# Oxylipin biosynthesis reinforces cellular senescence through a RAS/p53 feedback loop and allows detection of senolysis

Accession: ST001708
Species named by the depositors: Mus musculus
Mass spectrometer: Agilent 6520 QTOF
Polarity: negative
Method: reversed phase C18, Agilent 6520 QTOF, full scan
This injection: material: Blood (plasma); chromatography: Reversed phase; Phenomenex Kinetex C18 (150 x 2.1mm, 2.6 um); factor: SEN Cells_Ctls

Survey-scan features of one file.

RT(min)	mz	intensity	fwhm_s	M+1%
27.57	718.533	2.0e3	13	-
27.57	381.335	1.4e3	6	-
27.57	171.066	1.4e3	9	-
27.57	179.107	1.2e3	25	-
27.57	674.525	1.1e3	11	-
27.57	835.619	8.5e2	9	-
27.59	791.567	1.9e3	16	-
27.59	593.484	1.8e3	30	-
27.59	737.548	1.7e3	6	-
27.59	739.355	1.7e3	15	-
27.59	842.596	1.4e3	9	-
27.59	860.540	1.4e3	12	-
27.59	871.576	1.3e3	18	-
27.59	455.311	1.2e3	6	-
27.59	899.583	1.2e3	23	-
27.60	715.580	1.2e3	37	-
27.60	825.615	1.0e3	18	-
27.60	463.400	9.9e2	14	-
27.62	84.011	1.3e3	12	-
27.62	165.125	1.2e3	8	-
27.62	151.076	1.2e3	22	-
27.62	101.021	8.5e2	8	-
27.64	760.517	2.1e3	52	-
27.64	229.172	2.1e3	10	-
27.64	339.324	1.8e3	28	-
27.64	321.177	1.2e3	6	-
27.64	763.570	1.1e3	6	-
27.64	738.551	1.0e3	7	-
27.64	879.650	8.9e2	6	-
27.65	157.086	1.9e3	15	-
27.65	395.333	1.2e3	13	-
27.65	205.159	9.1e2	15	-
27.65	225.027	8.5e2	21	-
27.65	735.579	8.4e2	18	-
27.67	717.533	1.6e3	13	-
27.67	327.235	1.5e3	12	-
27.67	195.133	1.3e3	6	-
27.67	691.567	8.2e2	11	-
27.67	193.157	8.2e2	17	-
27.69	753.552	1.5e3	21	-
27.69	772.525	9.9e2	21	-
27.69	907.703	9.6e2	6	-
27.69	724.532	8.9e2	14	-
27.71	171.100	1.7e3	16	-
27.71	224.029	1.1e3	70	-
27.71	807.633	1.1e3	14	-
27.71	185.081	1.0e3	10	-
27.72	174.967	1.5e3	60	-
27.72	109.065	1.3e3	41	-
27.74	901.592	1.7e3	31	-
27.74	870.597	1.4e3	20	-
27.74	926.622	1.3e3	18	-
27.74	777.435	1.3e3	44	-
27.74	725.541	1.0e3	16	-
27.74	1122.015	1.0e3	24	-
27.74	477.391	9.5e2	9	-
27.74	726.546	8.7e2	7	-
27.76	387.323	1.4e3	31	-
27.76	114.064	1.1e3	12	-
27.76	739.569	7.8e2	15	-
27.77	190.944	1.6e3	93	-
27.77	593.503	1.4e3	6	51
27.77	378.916	1.2e3	9	-
27.77	311.271	1.2e3	10	-
27.77	143.105	1.1e3	36	-
27.77	330.288	9.8e2	14	-
27.77	703.559	9.7e2	9	-
27.77	709.579	9.4e2	13	-
27.77	561.481	9.3e2	10	-
27.77	123.045	8.6e2	21	-
27.79	200.120	1.9e3	53	-
27.79	694.329	1.4e3	30	-
27.79	969.615	1.3e3	6	-
27.79	707.576	1.3e3	47	-
27.79	905.652	1.2e3	19	-
27.79	247.121	1.2e3	12	-
27.81	99.009	1.7e3	138	-
27.81	325.242	1.7e3	15	-
27.81	129.087	1.7e3	18	-
27.81	137.095	1.4e3	87	-
27.81	563.505	1.1e3	14	-
27.81	623.492	8.1e2	15	-
27.82	139.109	2.2e3	121	-
27.82	803.597	2.0e3	33	-
27.82	211.127	1.5e3	8	-
27.82	181.154	1.2e3	19	-
27.82	637.503	8.5e2	17	-
27.82	737.559	8.1e2	10	-
27.82	169.155	7.8e2	6	-
27.84	821.601	1.8e3	8	-
27.84	215.134	1.6e3	7	-
27.84	653.470	1.5e3	12	-
27.84	777.603	1.2e3	9	-
27.84	836.559	1.1e3	12	-
27.84	492.361	1.1e3	30	-
27.84	432.346	9.6e2	14	-
27.84	905.674	9.4e2	10	-
27.84	497.411	8.8e2	11	-
27.84	757.590	8.0e2	13	-
27.86	157.085	1.8e3	39	-
27.86	133.052	1.5e3	88	-
27.86	607.513	1.3e3	14	-
27.86	579.502	1.2e3	9	-
27.86	395.326	1.1e3	10	-
27.87	715.574	1.2e3	7	-
27.87	621.504	8.6e2	18	-
27.89	898.588	1.8e3	17	-
27.89	712.323	1.7e3	39	-
27.89	873.568	1.4e3	10	-
27.89	725.544	1.3e3	18	-
27.89	683.485	1.3e3	9	-
27.89	533.405	1.0e3	9	-
27.89	784.523	8.6e2	12	-
27.89	877.669	8.4e2	8	-
27.89	594.493	8.3e2	7	-
27.89	740.539	7.8e2	12	-
27.91	437.361	1.0e3	8	-
27.92	169.086	2.3e3	66	-
27.92	143.069	1.8e3	97	-
27.92	197.114	1.3e3	6	-
27.92	153.056	1.3e3	9	-
27.92	753.563	1.1e3	17	-
27.94	872.564	1.7e3	26	-
27.94	241.141	1.6e3	8	-
27.94	609.497	1.5e3	12	-
27.94	341.218	1.4e3	18	-
27.94	321.180	1.3e3	11	-
27.94	779.589	1.3e3	10	-
27.94	814.556	1.1e3	19	-
27.94	425.332	1.0e3	12	-
27.94	850.623	8.3e2	7	-
27.96	717.554	1.3e3	6	-
27.96	241.148	1.3e3	6	-
27.96	341.245	8.1e2	9	-
27.97	159.070	1.9e3	30	-
27.97	686.478	1.8e3	52	-
27.97	211.137	1.5e3	10	-
27.97	702.550	1.3e3	15	-
27.97	181.121	1.2e3	29	-
27.97	173.045	9.5e2	9	-
27.97	731.597	9.1e2	20	-
27.97	477.390	8.7e2	9	-
27.97	741.563	7.7e2	10	-
27.99	843.582	2.2e3	13	-
27.99	723.542	1.9e3	7	-
27.99	737.542	1.7e3	7	-
27.99	887.560	1.5e3	26	-
27.99	873.579	1.1e3	8	-
27.99	553.369	1.1e3	14	-
27.99	705.562	9.4e2	23	-
28.01	825.599	1.7e3	12	-
28.01	664.309	8.7e2	6	-
28.02	772.581	2.0e3	47	-
28.02	147.068	1.1e3	9	-
28.02	173.083	9.3e2	9	-
28.02	673.531	9.2e2	10	-
28.02	167.102	9.1e2	13	-
28.04	565.353	2.1e3	7	-
28.04	403.312	9.7e2	21	-
28.06	918.610	1.6e3	37	-
28.06	151.109	1.3e3	11	-
28.06	165.125	1.1e3	24	-
28.06	726.537	1.1e3	11	-
28.06	411.327	9.1e2	7	-
28.08	155.106	1.8e3	13	-
28.08	651.509	1.2e3	15	-
28.08	675.556	9.3e2	10	-
28.09	1029.594	2.2e3	30	51
28.09	387.323	1.7e3	26	-
28.09	200.118	1.6e3	9	-
28.09	789.581	1.6e3	5	-
28.09	593.493	1.4e3	8	-
28.09	898.580	1.3e3	72	-
28.09	726.310	1.2e3	18	-
28.09	721.569	1.1e3	18	-
28.09	921.695	1.0e3	12	-
28.09	907.688	9.1e2	9	-
28.11	760.525	1.9e3	12	-
28.11	717.536	1.8e3	11	-
28.11	523.470	1.6e3	9	-
28.11	803.590	1.5e3	6	-
28.13	157.051	1.2e3	13	-
28.13	151.075	1.2e3	21	-
28.13	330.289	1.1e3	35	-
28.13	395.341	1.1e3	10	-
28.13	183.065	8.1e2	15	-
28.13	663.564	8.1e2	7	-
28.14	887.555	1.6e3	12	-
28.14	639.474	1.4e3	9	-
28.14	704.594	1.3e3	21	-
28.14	873.569	1.1e3	9	-
28.14	611.489	1.0e3	10	-
28.14	566.347	9.9e2	33	-
28.14	835.653	9.1e2	8	-
28.16	181.156	1.1e3	33	-
28.16	709.568	1.0e3	9	-
28.18	221.155	1.7e3	51	-
28.18	463.407	1.1e3	20	-
28.18	101.022	9.2e2	16	-
28.18	167.137	8.0e2	9	-
